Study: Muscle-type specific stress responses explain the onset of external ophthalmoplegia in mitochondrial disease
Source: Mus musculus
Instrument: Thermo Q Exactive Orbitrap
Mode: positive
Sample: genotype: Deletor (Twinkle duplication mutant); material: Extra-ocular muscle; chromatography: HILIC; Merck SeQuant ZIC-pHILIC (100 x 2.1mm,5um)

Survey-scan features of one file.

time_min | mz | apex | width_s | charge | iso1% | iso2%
4.46 | 246.145 | 1.2e5 | 23 | - | - | -
4.46 | 121.086 | 1.1e5 | 7 | - | - | -
4.46 | 135.102 | 8.8e4 | 21 | - | - | -
4.46 | 100.039 | 8.6e4 | 11 | - | - | -
4.46 | 158.096 | 7.8e4 | 20 | - | - | -
4.48 | 202.172 | 7.4e5 | 9 | - | - | -
4.48 | 206.081 | 2.0e5 | 12 | - | - | -
4.48 | 121.051 | 1.4e5 | 8 | - | - | -
4.48 | 290.160 | 9.6e4 | 32 | - | - | -
4.48 | 85.028 | 8.8e4 | 27 | - | - | -
4.49 | 134.060 | 1.2e6 | 12 | 1 | 10 | -
4.49 | 147.076 | 7.9e5 | 13 | - | - | -
4.49 | 195.123 | 7.3e5 | 35 | - | - | -
4.49 | 200.165 | 5.9e5 | 29 | 1 | 11 | -
4.49 | 160.097 | 4.4e5 | 19 | - | - | -
4.49 | 472.202 | 1.5e5 | 16 | - | - | -
4.49 | 279.159 | 1.4e5 | 20 | - | - | -
4.49 | 86.068 | 1.3e5 | 13 | - | - | -
4.49 | 274.274 | 1.2e5 | 26 | - | - | -
4.49 | 109.032 | 1.2e5 | 11 | - | - | -
4.49 | 129.066 | 1.0e5 | 33 | - | - | -
4.49 | 477.157 | 9.3e4 | 7 | - | - | -
4.49 | 193.064 | 8.9e4 | 19 | - | - | -
4.49 | 283.042 | 8.0e4 | 8 | - | - | -
4.49 | 100.112 | 7.8e4 | 33 | - | - | -
4.51 | 217.118 | 2.8e5 | 16 | - | - | -
4.51 | 252.109 | 2.4e5 | 14 | - | - | -
4.51 | 178.107 | 2.0e5 | 13 | - | - | -
4.51 | 222.170 | 1.8e5 | 20 | - | - | -
4.51 | 270.316 | 1.6e5 | 25 | - | - | -
4.51 | 151.062 | 1.5e5 | 12 | - | - | -
4.51 | 334.186 | 1.1e5 | 28 | - | - | -
4.51 | 283.140 | 1.0e5 | 18 | - | - | -
4.51 | 151.087 | 8.9e4 | 12 | - | - | -
4.51 | 197.154 | 7.9e4 | 15 | - | - | -
4.51 | 80.026 | 7.9e4 | 14 | - | - | -
4.53 | 70.048 | 9.9e5 | 9 | - | - | -
4.53 | 74.060 | 6.7e5 | 33 | - | - | -
4.53 | 145.050 | 2.5e5 | 14 | - | - | -
4.53 | 327.122 | 1.3e5 | 14 | - | - | -
4.53 | 185.092 | 8.1e4 | 25 | - | - | -
4.53 | 282.120 | 7.7e4 | 8 | - | - | -
4.55 | 162.076 | 6.0e5 | 13 | - | - | -
4.55 | 130.123 | 4.5e5 | 19 | - | - | -
4.55 | 172.097 | 3.1e5 | 48 | - | - | -
4.55 | 117.066 | 2.1e5 | 13 | - | - | -
4.55 | 111.055 | 2.0e5 | 13 | - | - | -
4.55 | 196.170 | 1.9e5 | 39 | - | - | -
4.55 | 403.237 | 1.7e5 | 21 | - | - | -
4.55 | 115.050 | 8.2e4 | 13 | - | - | -
4.55 | 181.122 | 8.0e4 | 48 | - | - | -
4.57 | 142.086 | 5.6e5 | 13 | - | - | -
4.57 | 228.196 | 2.8e5 | 107 | - | - | -
4.57 | 253.118 | 1.1e5 | 19 | - | - | -
4.57 | 202.197 | 1.0e5 | 11 | - | - | -
4.57 | 212.128 | 8.8e4 | 18 | - | - | -
4.59 | 244.154 | 8.8e5 | 15 | 1 | 13 | -
4.59 | 332.331 | 5.6e5 | 37 | 1 | 28 | -
4.59 | 181.053 | 2.4e5 | 15 | - | - | -
4.59 | 102.055 | 1.6e5 | 12 | - | - | -
4.59 | 201.112 | 1.5e5 | 44 | - | - | -
4.59 | 248.113 | 1.1e5 | 27 | - | - | -
4.59 | 118.082 | 1.1e5 | 43 | - | - | -
4.59 | 224.092 | 9.9e4 | 14 | - | - | -
4.59 | 241.143 | 9.9e4 | 27 | - | - | -
4.59 | 161.092 | 8.6e4 | 23 | - | - | -
4.59 | 246.097 | 8.6e4 | 21 | - | - | -
4.59 | 346.222 | 8.1e4 | 18 | - | - | -
4.61 | 75.055 | 4.6e5 | 11 | - | - | -
4.61 | 249.144 | 1.9e5 | 14 | - | - | -
4.61 | 320.145 | 1.8e5 | 18 | - | - | -
4.61 | 92.016 | 1.4e5 | 11 | - | - | -
4.61 | 214.155 | 1.4e5 | 14 | - | - | -
4.61 | 181.064 | 1.3e5 | 22 | - | - | -
4.61 | 187.054 | 1.0e5 | 16 | - | - | -
4.61 | 257.149 | 9.6e4 | 28 | - | - | -
4.63 | 320.243 | 7.2e5 | 25 | - | - | -
4.63 | 250.051 | 5.1e5 | 54 | - | - | -
4.63 | 266.139 | 3.9e5 | 14 | 1 | 18 | -
4.63 | 136.076 | 1.4e5 | 20 | - | - | -
4.63 | 74.071 | 8.3e4 | 6 | - | - | -
4.65 | 211.119 | 1.1e5 | 19 | - | - | -
4.65 | 293.116 | 8.7e4 | 11 | - | - | -
4.65 | 206.048 | 8.5e4 | 16 | - | - | -
4.67 | 175.108 | 1.7e5 | 34 | - | - | -
4.67 | 204.087 | 1.2e5 | 34 | - | - | -
4.67 | 223.125 | 9.9e4 | 21 | - | - | -
4.67 | 311.106 | 9.0e4 | 15 | - | - | -
4.69 | 258.074 | 1.2e6 | 23 | 1 | 13 | 9
4.69 | 219.215 | 5.3e5 | 5 | - | - | -
4.69 | 461.210 | 4.3e5 | 18 | - | - | -
4.69 | 246.243 | 3.3e5 | 29 | - | - | -
4.69 | 196.064 | 1.4e5 | 19 | - | - | -
4.69 | 284.162 | 1.4e5 | 21 | - | - | -
4.69 | 321.246 | 1.3e5 | 28 | - | - | -
4.69 | 390.223 | 1.2e5 | 22 | - | - | -
4.69 | 181.026 | 9.3e4 | 15 | - | - | -
4.69 | 200.201 | 7.9e4 | 20 | - | - | -
4.71 | 134.027 | 1.8e6 | 16 | - | - | -
4.71 | 323.181 | 5.3e5 | 25 | - | - | -
